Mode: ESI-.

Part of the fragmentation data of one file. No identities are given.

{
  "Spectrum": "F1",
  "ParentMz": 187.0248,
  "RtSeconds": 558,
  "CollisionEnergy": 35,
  "peakList": [[79.9646,86],[80.9726,57],[107.0601,100],[108.0556,4],[116.0822,9],[125.1088,58],[127.0264,4],[127.0628,5],[142.0996,4],[142.9570,4],[143.0632,7],[143.0845,13],[143.1201,3],[144.1162,10],[165.0037,4],[169.0660,10],[169.0775,15],[169.1026,14]]
}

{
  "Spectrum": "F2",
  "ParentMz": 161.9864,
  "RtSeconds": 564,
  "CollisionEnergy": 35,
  "peakList": [[81.9335,100],[101.9677,3]]
}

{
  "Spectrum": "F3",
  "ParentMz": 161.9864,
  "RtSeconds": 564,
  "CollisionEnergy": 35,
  "peakList": [[81.9944,100]]
}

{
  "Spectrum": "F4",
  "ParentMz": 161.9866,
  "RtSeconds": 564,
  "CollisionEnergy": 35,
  "peakList": [[81.9652,100]]
}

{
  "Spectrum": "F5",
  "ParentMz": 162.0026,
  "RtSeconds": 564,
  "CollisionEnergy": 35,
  "peakList": [[82.0482,100]]
}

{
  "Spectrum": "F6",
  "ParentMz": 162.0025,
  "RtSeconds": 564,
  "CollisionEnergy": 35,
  "peakList": [[81.9388,100],[97.9831,3]]
}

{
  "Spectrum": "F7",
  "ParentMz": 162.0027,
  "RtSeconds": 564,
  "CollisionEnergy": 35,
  "peakList": [[81.9132,100]]
}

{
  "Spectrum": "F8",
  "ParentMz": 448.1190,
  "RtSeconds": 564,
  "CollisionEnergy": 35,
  "peakList": [[161.9988,100],[163.0031,3],[263.1257,13],[272.0769,5],[352.0218,7],[402.0506,4],[403.0905,3],[406.2083,2],[429.1462,3]]
}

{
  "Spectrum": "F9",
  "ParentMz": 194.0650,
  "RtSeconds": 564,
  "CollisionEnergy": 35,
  "peakList": [[149.9793,100],[150.9573,2],[151.0563,2]]
}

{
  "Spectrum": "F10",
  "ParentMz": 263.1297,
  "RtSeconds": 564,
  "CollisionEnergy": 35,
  "peakList": [[145.0378,100],[245.0690,18]]
}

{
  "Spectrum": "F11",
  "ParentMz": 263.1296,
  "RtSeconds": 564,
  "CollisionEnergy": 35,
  "peakList": [[145.0910,100],[245.0453,16]]
}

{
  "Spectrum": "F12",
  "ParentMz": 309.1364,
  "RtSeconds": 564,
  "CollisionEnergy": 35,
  "peakList": [[241.1421,100],[242.1459,9],[263.1263,5]]
}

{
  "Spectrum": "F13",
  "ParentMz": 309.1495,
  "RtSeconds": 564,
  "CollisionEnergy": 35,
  "peakList": [[207.1843,2],[251.0965,100],[251.9755,9]]
}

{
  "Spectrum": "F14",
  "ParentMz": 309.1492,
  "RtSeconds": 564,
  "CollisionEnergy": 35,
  "peakList": [[207.2628,2],[251.1329,100],[251.9473,2],[252.0041,2]]
}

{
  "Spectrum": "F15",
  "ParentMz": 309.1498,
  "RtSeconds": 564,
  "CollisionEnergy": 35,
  "peakList": [[251.1473,100],[251.9739,2],[251.9969,2]]
}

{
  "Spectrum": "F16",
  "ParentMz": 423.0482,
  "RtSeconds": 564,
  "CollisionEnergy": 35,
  "peakList": [[150.0166,3],[160.8415,2],[182.0276,4],[240.0121,8],[294.0047,4],[311.0702,6],[333.0522,100],[334.0555,13],[387.9682,15],[405.0798,22],[406.0826,4]]
}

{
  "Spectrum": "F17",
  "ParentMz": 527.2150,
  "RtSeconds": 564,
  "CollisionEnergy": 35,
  "peakList": [[216.9085,13],[242.0122,18],[260.8737,10],[262.8683,19],[263.1032,100],[274.0023,12],[287.8307,20],[330.8413,15],[351.9415,45],[406.7428,17],[406.8725,43],[407.1491,32],[428.8541,11],[446.7365,21],[465.7342,10],[480.9598,16],[481.0688,18],[481.1113,26]]
}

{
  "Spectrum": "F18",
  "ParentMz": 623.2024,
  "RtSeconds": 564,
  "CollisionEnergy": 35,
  "peakList": [[181.0331,2],[182.0410,36],[183.0444,3],[311.0957,100],[312.0991,12],[333.0804,3],[477.0856,4],[495.0990,5],[576.1798,2],[577.1830,6],[578.1814,3],[587.1931,4],[606.1396,3]]
}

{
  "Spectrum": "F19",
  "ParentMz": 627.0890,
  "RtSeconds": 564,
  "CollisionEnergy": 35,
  "peakList": [[451.0634,3],[507.0115,11],[528.6913,5],[529.1196,100],[530.1229,18],[581.0809,3]]
}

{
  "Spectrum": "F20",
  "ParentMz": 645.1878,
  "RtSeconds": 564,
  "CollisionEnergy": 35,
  "peakList": [[182.0424,28],[183.0462,2],[311.0970,100],[312.1005,10],[333.0811,18],[334.0848,3],[462.1356,4],[516.1596,3],[599.1923,4]]
}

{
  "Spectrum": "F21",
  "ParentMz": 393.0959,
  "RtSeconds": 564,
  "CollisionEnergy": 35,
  "peakList": [[347.0854,100],[348.0888,13],[355.0272,3]]
}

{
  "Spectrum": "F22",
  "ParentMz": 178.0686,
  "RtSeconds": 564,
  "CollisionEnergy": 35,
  "peakList": [[134.0062,100]]
}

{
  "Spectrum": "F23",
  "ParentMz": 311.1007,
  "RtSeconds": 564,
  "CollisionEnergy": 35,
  "peakList": [[182.0451,100],[183.0495,5]]
}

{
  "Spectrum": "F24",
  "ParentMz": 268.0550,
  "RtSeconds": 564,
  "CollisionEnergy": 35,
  "peakList": [[96.9698,6],[138.9996,100],[140.0076,13],[182.0460,3],[224.0605,39],[225.0624,3],[225.0742,3],[240.0043,3],[250.0939,4],[253.9286,11]]
}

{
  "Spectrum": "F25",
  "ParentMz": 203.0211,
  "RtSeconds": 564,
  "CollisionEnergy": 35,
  "peakList": [[79.9645,6],[80.9724,3],[93.0429,2],[96.9689,8],[121.0406,6],[123.0564,94],[124.0598,4],[173.0074,100],[174.0111,4],[181.0377,12],[187.9968,11],[189.0048,5]]
}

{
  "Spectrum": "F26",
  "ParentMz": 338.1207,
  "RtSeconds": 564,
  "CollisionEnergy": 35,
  "peakList": [[113.0356,6],[131.0475,4],[175.0415,4],[193.0541,100],[194.0573,6],[302.9447,3],[321.0436,2]]
}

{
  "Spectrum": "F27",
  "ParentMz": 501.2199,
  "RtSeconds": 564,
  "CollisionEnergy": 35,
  "peakList": [[216.9089,10],[365.9677,7],[380.8227,68],[380.9561,8],[381.0365,5],[381.0818,4],[402.8044,7],[402.9384,6],[420.8836,11],[421.7502,9],[421.8856,4],[422.0304,6],[427.8816,5],[432.7533,11],[433.8142,4],[441.1974,17],[483.2078,100],[484.2108,13]]
}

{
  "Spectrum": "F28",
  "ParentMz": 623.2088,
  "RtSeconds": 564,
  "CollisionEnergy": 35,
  "peakList": [[182.0475,36],[183.0513,3],[311.1020,100],[312.1056,13]]
}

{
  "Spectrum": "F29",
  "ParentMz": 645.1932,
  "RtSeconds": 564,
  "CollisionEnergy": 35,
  "peakList": [[182.0480,30],[183.0517,2],[311.1025,100],[312.1060,12],[333.0867,19],[334.0903,3],[462.1406,5],[516.1260,2],[516.1646,4]]
}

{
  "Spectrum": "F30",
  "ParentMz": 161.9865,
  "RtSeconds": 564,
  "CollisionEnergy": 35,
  "peakList": [[81.9710,100]]
}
